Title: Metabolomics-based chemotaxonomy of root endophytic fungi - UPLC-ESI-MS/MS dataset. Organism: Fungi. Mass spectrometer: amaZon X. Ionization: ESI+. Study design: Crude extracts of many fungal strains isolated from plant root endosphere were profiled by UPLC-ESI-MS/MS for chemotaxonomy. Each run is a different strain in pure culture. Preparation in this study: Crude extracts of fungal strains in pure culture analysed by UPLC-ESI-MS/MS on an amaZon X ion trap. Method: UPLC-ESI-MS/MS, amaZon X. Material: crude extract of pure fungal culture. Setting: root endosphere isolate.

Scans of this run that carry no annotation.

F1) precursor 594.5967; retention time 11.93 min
[530.5179,2]  [531.6005,2]  [548.4852,30]  [549.5026,18]  [550.4888,5]  [558.4500,1]  [560.4966,4]  [566.5192,17]  [567.4777,5]  [575.3079,2]  [576.4452,100]  [577.0122,3]  [577.4253,37]  [578.4474,6]

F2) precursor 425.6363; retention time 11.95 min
[229.1340,12]  [263.0571,11]  [265.1360,23]  [281.1319,32]  [283.1731,15]  [301.1121,10]  [379.2420,11]  [383.1807,12]  [389.2558,39]  [390.2626,13]  [405.2520,20]  [406.2269,100]  [407.2568,87]  [408.2501,20]

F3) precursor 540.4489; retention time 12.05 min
[161.0540,51]  [178.9744,39]  [224.0754,22]  [243.1522,38]  [246.0551,47]  [248.0299,28]  [261.1825,100]  [262.1714,40]  [264.0452,39]  [282.0291,24]  [432.1873,21]  [493.3633,35]  [522.3296,35]  [523.3651,29]

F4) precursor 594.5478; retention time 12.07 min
[277.2622,6]  [533.3568,6]  [547.3185,11]  [548.4552,21]  [549.5162,20]  [560.4918,100]  [565.4321,18]  [566.4675,10]  [567.5056,8]  [574.4626,8]  [575.5205,30]  [576.4482,90]  [577.4904,78]  [578.4413,29]

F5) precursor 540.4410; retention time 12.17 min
[261.1833,37]  [282.1784,21]  [283.0992,100]  [284.1204,18]  [411.3017,48]  [421.1858,15]  [427.2321,30]  [479.3689,15]  [481.2273,23]  [511.3134,15]  [521.3499,40]  [522.3085,58]  [523.2891,45]  [524.3367,39]

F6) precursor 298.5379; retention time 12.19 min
[121.1114,29]  [197.0217,41]  [213.1054,47]  [214.0844,28]  [237.2470,47]  [241.0944,100]  [254.1782,47]  [261.1956,28]  [265.0644,21]  [269.1627,41]  [279.3238,34]  [279.7142,22]  [280.2991,51]  [281.1895,53]

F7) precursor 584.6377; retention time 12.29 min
[199.1099,3]  [264.3029,9]  [283.2350,4]  [310.2767,31]  [311.2490,18]  [328.2443,14]  [371.1470,9]  [548.4775,74]  [549.4589,36]  [550.4298,7]  [565.4720,18]  [566.4839,100]  [567.4557,33]  [568.4222,14]

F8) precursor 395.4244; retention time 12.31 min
[201.0944,11]  [251.1058,18]  [255.1209,20]  [269.0919,39]  [283.1478,15]  [293.1414,44]  [297.1221,13]  [307.2065,21]  [311.1868,100]  [349.2080,15]  [376.2416,21]  [377.1987,95]  [377.3378,13]  [378.2850,13]

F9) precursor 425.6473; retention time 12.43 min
[229.0568,7]  [231.1162,11]  [255.0817,6]  [283.1777,8]  [285.1057,17]  [301.0984,17]  [381.3870,7]  [389.2198,12]  [391.2788,6]  [397.2460,10]  [406.2614,13]  [407.2416,100]  [408.2589,32]  [409.2356,16]

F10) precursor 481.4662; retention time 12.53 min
[283.0773,1]  [335.1600,1]  [351.2095,2]  [355.1773,100]  [356.2036,20]  [357.2637,3]  [393.1735,1]  [409.2933,2]  [422.3435,1]  [453.3172,15]  [462.1895,1]  [463.2355,3]  [464.2966,1]  [465.3799,3]

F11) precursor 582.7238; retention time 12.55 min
[264.2029,7]  [280.2478,11]  [281.1634,7]  [310.2969,25]  [326.2407,24]  [327.3025,5]  [416.2244,4]  [547.5232,6]  [548.4754,17]  [563.4388,10]  [564.4392,100]  [565.4091,36]  [566.4799,20]  [567.2823,12]

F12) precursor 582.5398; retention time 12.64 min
[213.9877,36]  [228.0327,40]  [271.0281,46]  [280.2444,71]  [281.2193,21]  [282.1985,22]  [302.0254,100]  [303.0490,19]  [308.2200,25]  [326.2549,67]  [327.2764,21]  [564.4513,96]  [565.3553,19]  [566.4333,21]

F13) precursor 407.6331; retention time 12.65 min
[173.0898,13]  [199.1271,10]  [211.1134,8]  [225.1587,16]  [237.0746,8]  [247.1406,10]  [263.0934,100]  [264.0764,53]  [265.1367,68]  [266.1078,9]  [281.1198,16]  [319.1442,12]  [389.2292,31]  [391.2850,35]

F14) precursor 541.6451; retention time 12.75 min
[159.0979,9]  [161.0586,27]  [173.1179,17]  [179.0230,11]  [202.0779,9]  [243.1814,14]  [246.0950,9]  [248.0774,23]  [261.1735,100]  [262.1705,14]  [263.1725,10]  [264.0435,10]  [522.3189,9]  [523.2952,11]

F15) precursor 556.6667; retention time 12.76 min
[278.0448,7]  [282.2627,98]  [283.2773,24]  [284.2855,4]  [298.2432,4]  [300.2609,70]  [301.2797,10]  [520.5437,30]  [521.4888,10]  [537.0276,3]  [537.4951,3]  [538.5109,61]  [539.3846,100]  [540.3771,16]

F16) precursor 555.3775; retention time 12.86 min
[255.1448,3]  [282.2715,11]  [283.2731,2]  [298.2548,100]  [299.2724,19]  [300.2543,12]  [301.2751,2]  [518.4840,5]  [519.4755,3]  [536.4371,20]  [537.4823,8]  [538.4659,5]  [538.6702,2]  [539.4151,3]

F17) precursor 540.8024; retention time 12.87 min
[161.0508,52]  [201.0057,28]  [208.0865,32]  [243.2203,54]  [248.0262,64]  [261.1946,100]  [280.0685,29]  [395.2510,25]  [503.3496,26]  [505.2644,35]  [521.3773,93]  [522.4109,49]  [523.2474,85]  [523.6157,38]

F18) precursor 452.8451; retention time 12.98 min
[172.2114,7]  [184.1863,3]  [310.3420,13]  [312.3477,100]  [313.3120,21]  [314.3203,2]  [325.2580,2]

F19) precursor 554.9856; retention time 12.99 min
[273.9610,13]  [282.2411,19]  [298.2504,100]  [299.2617,25]  [300.3185,10]  [371.0193,12]  [495.0762,11]  [497.0180,11]  [520.5410,17]  [535.2922,9]  [535.6602,9]  [536.5096,32]  [537.2341,30]  [538.4369,55]

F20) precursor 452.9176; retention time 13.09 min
[295.1096,12]  [309.1415,33]  [311.3047,9]  [312.3789,100]  [313.3714,24]  [325.1507,16]  [411.1643,33]  [413.2102,37]  [431.8237,9]  [432.2403,9]  [432.8993,10]  [434.0052,7]  [434.3395,7]  [435.2480,9]

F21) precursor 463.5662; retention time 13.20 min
[203.1024,3]  [324.1180,3]  [355.1800,100]  [356.1729,22]  [373.0754,3]  [395.1997,4]  [419.1909,5]  [435.3336,3]  [439.2092,3]  [444.2831,5]  [445.0858,8]  [445.4022,5]  [446.2305,5]  [447.3209,11]

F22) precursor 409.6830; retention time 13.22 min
[125.0551,61]  [171.0745,26]  [175.1031,24]  [215.1243,24]  [247.0768,27]  [249.0795,25]  [250.1215,24]  [265.1613,81]  [266.1456,34]  [267.1565,76]  [279.1651,26]  [321.1891,28]  [391.2805,92]  [393.2473,100]

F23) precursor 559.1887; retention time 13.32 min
[214.0002,21]  [226.9646,12]  [271.0015,18]  [302.0609,56]  [303.0306,14]  [344.1739,12]  [366.3086,13]  [439.3086,100]  [440.3279,33]  [479.3135,23]  [513.3743,14]  [539.2645,18]  [540.2405,19]  [542.2909,18]

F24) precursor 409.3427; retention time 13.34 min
[125.0801,35]  [255.0965,47]  [265.1270,44]  [267.0884,53]  [268.1259,79]  [281.1846,32]  [283.1140,88]  [284.1618,33]  [285.1034,30]  [321.1674,42]  [365.1930,100]  [366.2523,46]  [391.2780,73]  [392.2344,29]

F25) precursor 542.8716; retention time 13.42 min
[161.0448,96]  [176.1319,12]  [178.0402,43]  [179.0527,21]  [202.0853,12]  [204.0375,12]  [207.9756,35]  [245.2067,50]  [247.9906,100]  [249.0898,15]  [263.1983,63]  [265.1958,26]  [482.2383,12]  [510.1815,15]

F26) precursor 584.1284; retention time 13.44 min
[227.0825,21]  [283.1466,35]  [302.0582,57]  [326.2329,23]  [371.1216,28]  [490.2468,47]  [533.1466,19]  [534.2687,53]  [535.2844,17]  [548.5096,25]  [564.3925,100]  [565.4662,64]  [566.3534,61]  [567.3818,47]

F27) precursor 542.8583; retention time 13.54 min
[161.0378,71]  [177.1242,16]  [178.0468,30]  [220.0618,14]  [245.1325,44]  [248.0082,100]  [248.9890,25]  [263.2323,48]  [496.3786,20]  [497.1966,14]  [506.3354,14]  [523.4581,30]  [524.3391,41]  [525.2445,28]

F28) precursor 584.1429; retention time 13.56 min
[283.2129,6]  [310.2344,7]  [311.2919,9]  [315.2054,8]  [534.2068,9]  [537.3938,6]  [548.4871,14]  [549.5007,7]  [564.1195,6]  [564.5365,24]  [565.3522,25]  [566.4680,100]  [567.3641,35]  [567.5787,8]

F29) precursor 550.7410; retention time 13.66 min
[264.2842,1]  [282.3107,8]  [283.1751,1]  [294.2430,100]  [295.2457,17]  [296.2316,2]  [300.2375,17]  [301.2549,3]  [514.4664,2]  [532.4454,9]  [533.5084,3]  [534.3462,1]

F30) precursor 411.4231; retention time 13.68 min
[173.0913,22]  [191.0727,19]  [227.1029,14]  [239.1670,16]  [251.1689,14]  [269.1030,49]  [285.1343,38]  [286.1207,15]  [287.1569,26]  [304.1805,15]  [353.2339,100]  [354.2654,25]  [392.2085,38]  [393.2686,38]

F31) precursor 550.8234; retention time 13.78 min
[280.1588,4]  [282.3442,8]  [294.2690,100]  [295.2944,17]  [296.2432,66]  [297.2476,16]  [298.1356,4]  [300.2976,22]  [301.2647,7]  [507.3556,8]  [514.3982,4]  [532.4941,15]  [533.2125,3]  [533.4925,8]

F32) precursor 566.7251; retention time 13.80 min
[313.2663,9]  [327.1348,10]  [357.1628,9]  [463.1531,6]  [520.3252,5]  [547.1151,6]  [547.4484,10]  [548.4666,38]  [548.6007,5]  [548.9298,5]  [549.5096,12]  [550.3677,8]  [550.9071,7]  [551.3332,100]

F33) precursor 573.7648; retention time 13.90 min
[276.2178,16]  [280.2132,18]  [293.1636,14]  [294.2405,13]  [300.1231,16]  [326.1871,16]  [411.3665,12]  [455.2667,38]  [538.5071,50]  [539.4078,24]  [554.3104,16]  [555.4395,26]  [556.3705,100]  [557.4095,48]

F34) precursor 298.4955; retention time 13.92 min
[109.9593,42]  [123.0230,48]  [179.0844,76]  [184.9693,48]  [187.0538,52]  [200.1153,29]  [201.0794,64]  [229.0844,63]  [242.3030,100]  [254.1781,32]  [269.1161,42]  [279.0945,48]  [281.2166,32]  [283.0218,85]

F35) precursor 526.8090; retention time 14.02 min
[270.2682,100]  [271.2769,18]  [282.2602,7]  [283.2804,2]  [300.2427,19]  [301.2643,6]  [490.5365,1]  [508.5250,6]  [509.4722,3]

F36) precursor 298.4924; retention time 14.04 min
[125.0685,44]  [156.1157,45]  [171.1780,52]  [213.2366,49]  [215.0841,43]  [243.0713,31]  [253.0844,39]  [254.0219,46]  [261.2060,53]  [263.1155,45]  [277.2104,37]  [278.2864,83]  [279.2305,100]  [281.1746,48]

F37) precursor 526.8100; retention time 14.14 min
[270.2453,100]  [271.2393,22]  [272.3265,2]  [282.3129,9]  [283.2280,4]  [299.0911,1]  [300.2567,26]  [301.2650,3]  [448.1421,2]  [490.5440,2]  [508.5423,15]  [508.9973,1]  [509.4014,5]  [510.4534,1]

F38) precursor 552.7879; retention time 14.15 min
[270.1897,2]  [282.2126,7]  [296.2683,100]  [297.2850,20]  [300.2054,17]  [300.3040,3]  [301.2262,2]  [308.3354,3]  [477.2620,7]  [489.2719,2]  [493.1782,2]  [532.8149,2]  [534.3485,3]  [534.5834,10]

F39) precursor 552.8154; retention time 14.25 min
[280.2486,5]  [282.2787,6]  [283.3227,6]  [296.2858,100]  [297.2894,19]  [298.2978,18]  [299.2831,6]  [300.2789,16]  [301.1910,4]  [477.3320,7]  [534.2722,4]  [534.5518,7]  [535.3078,7]  [536.2927,4]

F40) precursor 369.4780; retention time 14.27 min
[187.1605,32]  [201.1326,29]  [215.1421,26]  [227.1536,41]  [229.1502,47]  [245.0948,43]  [255.2117,31]  [269.1972,84]  [270.1931,43]  [309.2521,43]  [323.2314,100]  [324.2736,75]  [351.1886,80]  [352.1945,36]

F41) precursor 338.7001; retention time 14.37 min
[135.1066,9]  [149.1516,14]  [156.1198,5]  [163.1305,11]  [177.1198,14]  [191.1216,8]  [240.1047,6]  [254.2513,6]  [268.2283,8]  [282.1924,6]  [303.2754,99]  [304.2967,19]  [321.2905,100]  [322.3053,21]

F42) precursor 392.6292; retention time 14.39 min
[113.1054,10]  [149.0172,100]  [149.9851,14]  [166.9768,26]  [260.0141,12]  [267.1671,17]  [268.1551,61]  [269.1372,30]  [279.0421,41]  [280.0980,9]  [281.0497,16]  [289.1575,10]  [373.2107,10]  [375.2390,10]

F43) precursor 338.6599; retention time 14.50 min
[109.1055,7]  [125.1258,6]  [149.1367,10]  [163.0373,5]  [170.1142,6]  [191.0738,7]  [205.0979,6]  [226.1688,7]  [233.2044,9]  [296.2306,5]  [303.2451,84]  [304.2459,10]  [321.3179,100]  [322.3046,7]

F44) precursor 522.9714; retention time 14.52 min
[270.2938,83]  [271.2975,25]  [296.2839,5]  [298.3258,100]  [351.1691,6]  [374.2090,5]  [393.0104,5]  [395.2043,5]  [439.1624,18]  [440.1100,6]  [441.2201,12]  [501.0560,5]  [505.1835,5]  [506.3030,9]

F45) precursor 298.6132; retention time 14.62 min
[100.0247,100]  [115.9875,5]  [237.0221,27]  [237.2557,7]  [252.9589,29]  [253.9906,97]  [268.2466,42]  [270.2081,11]  [279.3033,17]  [279.9287,30]  [280.1192,40]

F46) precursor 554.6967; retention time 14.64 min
[270.2634,2]  [282.2943,5]  [283.3226,3]  [298.2869,100]  [299.2659,20]  [300.2734,16]  [301.2753,2]  [310.1706,1]  [327.1595,1]  [372.8986,1]  [494.3032,1]  [519.3442,1]  [536.5104,8]  [537.4978,4]

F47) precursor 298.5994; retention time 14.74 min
[179.9908,67]  [219.1781,47]  [239.2082,17]  [241.1784,49]  [242.9553,8]  [251.1762,14]  [255.1299,85]  [257.2669,11]  [277.1473,62]  [280.2720,100]  [281.1777,31]

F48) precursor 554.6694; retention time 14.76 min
[264.1949,4]  [282.2814,7]  [283.2137,5]  [298.2827,100]  [299.2891,24]  [300.2918,21]  [310.2435,5]  [313.1578,3]  [327.1966,4]  [423.3406,3]  [494.3482,3]  [536.4825,32]  [537.5375,14]  [552.7076,12]

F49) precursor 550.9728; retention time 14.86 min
[280.2433,15]  [296.2737,5]  [298.3189,100]  [299.3000,17]  [326.1608,7]  [393.1310,5]  [419.1502,3]  [421.1616,4]  [465.2131,4]  [489.2701,4]  [505.2262,4]  [532.4304,3]  [534.8049,4]  [535.3585,47]

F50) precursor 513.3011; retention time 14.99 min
[213.1035,16]  [255.1411,97]  [256.1454,30]  [260.0836,14]  [327.1758,23]  [443.2491,16]  [466.4344,15]  [469.1588,14]  [477.3203,28]  [493.2245,18]  [494.3531,30]  [495.2346,62]  [495.4248,20]  [511.2222,100]

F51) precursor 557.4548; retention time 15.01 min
[283.3494,7]  [298.2820,20]  [299.2787,19]  [310.2766,8]  [311.3740,7]  [328.2263,6]  [371.1902,15]  [521.3308,6]  [537.4871,100]  [538.5088,36]  [539.2753,16]  [540.2725,8]  [540.5162,7]  [555.2207,48]

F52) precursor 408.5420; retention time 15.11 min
[226.1679,26]  [240.2007,13]  [268.1399,23]  [322.2177,9]  [350.2669,100]  [351.2379,25]  [364.2566,29]  [365.2696,9]  [366.2728,77]  [367.2590,20]  [380.2967,27]  [381.2678,8]  [390.3064,24]  [391.2873,14]

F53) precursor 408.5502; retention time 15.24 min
[226.1122,32]  [240.1183,22]  [242.0746,14]  [268.1164,30]  [322.2081,21]  [350.2604,100]  [351.2955,37]  [363.2814,28]  [364.2544,35]  [366.2932,95]  [367.2182,13]  [380.2738,46]  [390.2799,42]  [391.2535,38]

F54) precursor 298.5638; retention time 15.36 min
[113.0539,36]  [138.0532,27]  [165.1155,60]  [173.9595,35]  [199.9276,10]  [206.7704,7]  [224.9595,23]  [225.1528,15]  [240.0846,15]  [251.1772,11]  [253.2251,62]  [256.8961,7]  [270.3248,100]  [279.1587,35]

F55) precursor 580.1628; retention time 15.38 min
[241.1848,5]  [264.2771,9]  [280.2616,35]  [281.2742,8]  [310.2507,21]  [324.2325,30]  [325.2662,8]  [326.2767,28]  [327.1953,7]  [532.4750,5]  [560.4589,15]  [561.5682,5]  [562.4592,100]  [563.4607,34]

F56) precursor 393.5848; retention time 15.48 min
[199.0785,8]  [211.0754,9]  [213.1224,4]  [225.1320,5]  [241.1774,4]  [251.1799,7]  [267.1506,19]  [268.1418,100]  [269.1545,36]  [270.1208,5]  [283.2930,6]  [309.1937,9]  [335.2118,11]  [375.2794,4]

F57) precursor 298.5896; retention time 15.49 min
[180.0844,29]  [231.0840,36]  [279.2092,98]  [280.0221,46]  [280.3058,100]  [284.7719,32]  [296.2095,51]

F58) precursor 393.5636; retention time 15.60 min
[171.1432,3]  [199.0722,7]  [211.1224,7]  [225.0501,4]  [241.1754,3]  [249.1066,4]  [251.1228,6]  [267.1592,18]  [268.1640,100]  [269.1392,40]  [283.2605,5]  [309.1471,4]  [335.2395,11]  [375.2861,4]

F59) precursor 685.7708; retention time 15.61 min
[269.1482,36]  [354.3348,29]  [370.1159,26]  [371.2955,30]  [372.2436,70]  [374.3028,37]  [415.2094,27]  [429.1984,37]  [541.5844,36]  [557.2327,53]  [597.1503,28]  [655.4039,26]  [682.4168,33]  [683.4127,100]

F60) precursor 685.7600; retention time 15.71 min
[313.0961,37]  [313.8840,47]  [371.3346,62]  [372.3561,36]  [387.2248,44]  [427.2218,40]  [429.2044,100]  [597.2720,37]  [611.4207,39]  [613.4069,50]  [649.4230,57]  [665.4620,36]  [666.3690,50]  [683.2947,49]

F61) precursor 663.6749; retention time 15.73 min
[336.1185,5]  [495.2258,21]  [496.2262,22]  [497.3286,5]  [543.3446,5]  [544.2812,3]  [549.2049,5]  [550.3511,2]  [551.2954,74]  [552.2424,32]  [553.2655,6]  [607.3098,100]  [607.8846,3]  [608.3057,26]

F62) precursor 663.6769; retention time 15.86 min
[336.1677,17]  [489.2973,5]  [495.2601,23]  [496.2478,20]  [543.3799,13]  [544.3674,4]  [549.3347,20]  [550.2365,5]  [551.2698,92]  [552.2236,34]  [607.3196,100]  [608.3303,24]  [617.2565,5]  [661.4111,14]

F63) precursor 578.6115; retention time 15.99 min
[264.2844,13]  [280.2706,82]  [281.2463,27]  [282.2787,22]  [298.2549,14]  [310.2556,25]  [324.2962,80]  [326.2690,62]  [327.2188,19]  [532.3922,16]  [560.4438,41]  [561.4746,21]  [562.4318,100]  [562.6106,15]

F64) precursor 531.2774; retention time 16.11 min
[273.0629,9]  [315.1059,8]  [317.2244,8]  [349.1102,12]  [435.3264,19]  [473.3102,7]  [487.3064,7]  [493.4080,100]  [494.3680,25]  [511.3872,49]  [512.4121,15]  [513.4279,10]  [515.4676,5]  [529.3625,18]

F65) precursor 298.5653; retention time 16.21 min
[128.9909,21]  [209.9174,1]  [220.1467,14]  [242.0842,100]  [243.0214,28]  [251.0842,24]  [252.3031,15]  [252.9284,34]  [254.2403,15]  [255.1428,6]  [263.0848,22]  [268.0842,12]  [268.2734,41]  [281.1470,55]

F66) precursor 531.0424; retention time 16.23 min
[349.1725,17]  [395.2361,6]  [435.4112,8]  [473.2364,11]  [483.2336,5]  [485.2713,10]  [493.3810,23]  [494.3610,10]  [511.3432,18]  [512.4918,100]  [513.4540,41]  [514.4580,11]  [515.1959,7]  [529.3781,14]

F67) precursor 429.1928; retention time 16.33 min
[260.9995,6]  [301.1533,8]  [309.2236,29]  [311.2641,100]  [315.0904,10]  [343.2006,7]  [357.2300,6]  [359.3712,9]  [369.2157,6]  [371.2405,23]  [409.2804,11]  [410.3148,16]  [411.1937,6]  [427.3108,6]

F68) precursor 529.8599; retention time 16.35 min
[327.1788,19]  [336.1997,18]  [349.1617,29]  [404.3405,13]  [447.3889,13]  [473.3116,18]  [483.2462,12]  [485.2812,13]  [493.4160,17]  [510.1648,27]  [510.4183,36]  [511.2939,57]  [512.4523,100]  [513.4455,30]

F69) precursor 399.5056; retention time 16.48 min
[147.0775,21]  [164.0892,19]  [198.8939,39]  [217.0381,31]  [231.0444,16]  [283.2472,16]  [296.2108,20]  [299.1444,100]  [299.9294,23]  [311.2625,67]  [353.2942,23]  [355.2729,18]  [380.4211,24]  [382.2799,19]

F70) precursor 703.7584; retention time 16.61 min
[242.8977,9]  [341.1782,7]  [419.0910,55]  [427.2408,9]  [473.2722,10]  [569.3347,100]  [570.2681,38]  [617.3674,12]  [641.1783,17]  [657.4355,13]  [658.2437,8]  [686.3708,10]  [687.2881,9]  [701.5627,9]

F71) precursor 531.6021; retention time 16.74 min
[247.1240,28]  [248.1160,17]  [317.1339,15]  [349.1589,64]  [411.2878,13]  [473.2776,23]  [485.2216,24]  [504.2404,15]  [511.3829,24]  [512.2278,19]  [513.3590,100]  [514.4171,45]  [515.3358,38]  [529.3639,60]

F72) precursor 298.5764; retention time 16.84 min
[109.0470,12]  [121.1138,38]  [132.9282,35]  [151.1118,100]  [158.0533,79]  [219.0523,31]  [239.2077,22]  [241.0842,52]  [251.8652,17]  [253.1783,90]  [261.2052,12]  [268.2094,94]  [281.2090,81]

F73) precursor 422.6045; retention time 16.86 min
[134.1158,17]  [148.0571,12]  [162.1426,4]  [296.2439,4]  [321.1566,3]  [322.2173,8]  [336.2262,100]  [337.2563,36]  [338.2165,5]  [350.2726,11]  [351.2495,5]  [352.3282,3]  [377.0791,3]  [377.3071,3]

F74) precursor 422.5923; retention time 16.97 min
[120.0828,3]  [134.1070,10]  [148.1656,11]  [162.1058,4]  [195.1253,4]  [321.1345,7]  [322.2096,9]  [336.2295,100]  [337.2486,32]  [338.2467,3]  [350.2467,10]  [351.1563,4]  [377.2844,7]  [378.2490,2]

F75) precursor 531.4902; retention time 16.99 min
[278.0320,28]  [349.0702,100]  [359.1159,36]  [403.2329,42]  [441.1296,32]  [457.3952,28]  [473.3072,36]  [474.2901,31]  [485.0665,29]  [487.1126,28]  [489.2089,39]  [512.3000,30]  [513.5276,43]  [515.2018,33]

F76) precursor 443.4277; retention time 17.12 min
[241.0495,26]  [255.2750,29]  [259.0777,28]  [261.1074,95]  [271.1069,26]  [303.1471,30]  [311.2183,33]  [383.3155,49]  [385.2542,100]  [386.2788,31]  [387.2478,28]  [399.1831,64]  [424.2480,27]  [425.2810,43]

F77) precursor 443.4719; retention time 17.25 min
[261.0995,93]  [311.2476,42]  [325.2690,29]  [343.1620,29]  [357.1691,40]  [359.2891,31]  [384.2931,31]  [385.1965,100]  [397.2331,72]  [423.2360,41]  [425.1810,30]  [425.3730,29]  [427.4304,29]  [441.3542,32]

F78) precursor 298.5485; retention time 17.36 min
[189.0847,13]  [219.1524,20]  [238.9578,10]  [244.1156,100]  [254.1156,90]  [263.0843,26]  [270.3354,44]  [280.9594,23]  [281.1562,3]

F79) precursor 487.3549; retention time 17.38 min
[229.0463,25]  [264.0789,42]  [305.0706,82]  [375.3783,23]  [405.1902,26]  [427.2631,23]  [429.3122,90]  [439.3065,23]  [441.2728,41]  [442.3147,31]  [468.2527,30]  [469.2430,34]  [471.2626,100]  [485.4801,49]

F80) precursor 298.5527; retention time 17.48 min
[207.9232,9]  [238.7812,2]  [253.9582,12]  [268.1976,100]  [270.3353,44]  [279.1466,32]

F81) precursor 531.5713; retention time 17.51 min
[282.2559,10]  [349.1162,18]  [350.1599,3]  [359.1639,3]  [361.2645,3]  [371.2647,3]  [473.2691,9]  [487.2430,6]  [502.4858,9]  [512.4492,21]  [513.3704,9]  [514.4655,100]  [515.4754,35]  [529.4044,13]

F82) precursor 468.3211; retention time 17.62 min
[239.1604,45]  [253.1966,20]  [265.1770,26]  [283.1346,32]  [299.2035,21]  [337.1592,32]  [355.0654,24]  [419.2245,23]  [421.3225,48]  [423.2553,21]  [426.7434,21]  [449.2657,34]  [450.2352,23]  [451.3293,100]

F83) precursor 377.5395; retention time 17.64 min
[183.0549,10]  [195.0274,8]  [213.0869,12]  [237.1400,8]  [251.1531,36]  [252.1322,13]  [253.1822,30]  [265.1325,11]  [283.1628,12]  [293.2052,100]  [297.1759,11]  [307.1447,26]  [333.3371,8]  [359.2096,19]

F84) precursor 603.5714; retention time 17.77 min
[265.2105,74]  [300.2747,31]  [319.1153,51]  [321.1102,57]  [322.1853,37]  [356.2692,54]  [377.2402,30]  [447.2275,33]  [483.3128,36]  [569.1338,33]  [584.4213,95]  [585.4058,100]  [599.2422,36]  [601.4252,65]

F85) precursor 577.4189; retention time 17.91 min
[265.2253,15]  [280.2034,21]  [281.2231,6]  [319.1702,7]  [323.2853,7]  [324.2779,12]  [326.1794,14]  [455.3848,9]  [556.9794,6]  [558.9835,7]  [559.3096,7]  [560.4467,22]  [561.1769,7]  [575.3503,100]

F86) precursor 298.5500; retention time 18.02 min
[147.0821,32]  [179.9983,54]  [182.2091,28]  [184.9908,25]  [195.1470,29]  [213.1595,29]  [237.0534,43]  [251.2113,29]  [263.2408,29]  [269.2118,44]  [275.1161,53]  [278.1787,32]  [279.0190,100]  [280.0567,29]

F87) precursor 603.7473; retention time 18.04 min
[247.1243,56]  [265.2116,100]  [368.0236,25]  [437.1696,41]  [457.1190,23]  [493.3698,25]  [563.1351,30]  [582.1626,26]  [584.4939,24]  [584.9311,27]  [585.4298,52]  [585.9611,23]  [586.2024,27]  [593.4536,26]

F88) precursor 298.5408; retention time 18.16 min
[147.0532,19]  [167.9596,28]  [179.9845,42]  [199.9279,43]  [251.1889,17]  [269.0528,18]  [275.1171,40]  [275.8427,17]  [276.7720,18]  [279.2582,27]  [279.7399,69]  [279.9827,100]  [281.1387,19]  [296.3406,34]

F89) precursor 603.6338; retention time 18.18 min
[227.0793,37]  [265.2099,63]  [267.2100,37]  [431.3983,37]  [436.3480,49]  [485.2545,43]  [512.7721,37]  [523.1464,100]  [560.2407,52]  [561.5186,38]  [566.4237,43]  [574.3979,44]  [584.5076,42]  [588.6525,44]

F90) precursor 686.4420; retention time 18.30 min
[282.2399,11]  [430.0610,12]  [430.9984,5]  [640.2762,9]  [641.7685,6]  [649.5019,5]  [650.5465,15]  [661.9061,4]  [663.5081,5]  [666.5749,30]  [667.6593,14]  [668.5803,100]  [669.5533,38]  [684.3763,7]

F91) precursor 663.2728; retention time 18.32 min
[336.0621,10]  [495.2440,22]  [496.2652,11]  [543.3181,100]  [544.3177,32]  [545.3577,9]  [549.2449,29]  [550.1854,9]  [551.2950,41]  [552.1774,17]  [607.3218,41]  [608.3260,10]  [641.2250,9]  [647.3463,6]
